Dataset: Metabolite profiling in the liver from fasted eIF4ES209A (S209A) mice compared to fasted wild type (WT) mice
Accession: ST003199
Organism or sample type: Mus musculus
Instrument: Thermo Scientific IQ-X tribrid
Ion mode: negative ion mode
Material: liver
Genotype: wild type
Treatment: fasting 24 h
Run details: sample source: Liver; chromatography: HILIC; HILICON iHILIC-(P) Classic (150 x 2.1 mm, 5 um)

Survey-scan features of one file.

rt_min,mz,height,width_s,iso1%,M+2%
3.09,135.074,1.9e4,13,-,-
3.09,325.156,1.9e4,19,-,-
3.09,114.902,1.9e4,18,-,-
3.09,243.087,1.8e4,18,-,-
3.09,98.967,1.8e4,36,-,-
3.09,149.046,1.8e4,9,-,-
3.09,154.051,1.8e4,13,-,-
3.09,210.114,1.8e4,13,-,-
3.09,641.090,1.7e4,19,-,-
3.09,379.213,1.7e4,12,-,-
3.09,756.183,1.6e4,9,-,-
3.09,269.139,1.6e4,19,-,-
3.09,501.322,1.6e4,14,-,-
3.09,162.077,1.6e4,8,-,-
3.09,254.103,1.6e4,12,-,-
3.09,77.014,1.5e4,18,-,-
3.09,309.096,1.5e4,26,-,-
3.09,182.046,1.5e4,13,-,-
3.09,176.039,1.5e4,30,-,-
3.09,260.129,1.4e4,15,-,-
3.09,326.197,1.3e4,18,-,-
3.09,132.923,1.3e4,22,-,-
3.09,297.244,1.3e4,19,-,-
3.09,196.098,1.3e4,19,-,-
3.09,203.056,1.3e4,9,-,-
3.09,194.119,1.3e4,14,-,-
3.09,171.078,1.2e4,10,-,-
3.09,197.082,1.2e4,15,-,-
3.12,96.970,1.5e5,38,-,-
3.12,244.130,1.5e5,12,11,-
3.12,102.056,1.0e5,35,-,-
3.12,393.188,7.6e4,10,15,-
3.12,148.924,7.3e4,18,-,-
3.12,283.264,7.3e4,15,21,-
3.12,295.228,7.1e4,16,-,-
3.12,76.970,7.1e4,16,-,-
3.12,248.973,7.0e4,15,-,-
3.12,866.555,5.9e4,15,57,-
3.12,363.178,5.4e4,12,-,-
3.12,116.960,4.7e4,41,-,-
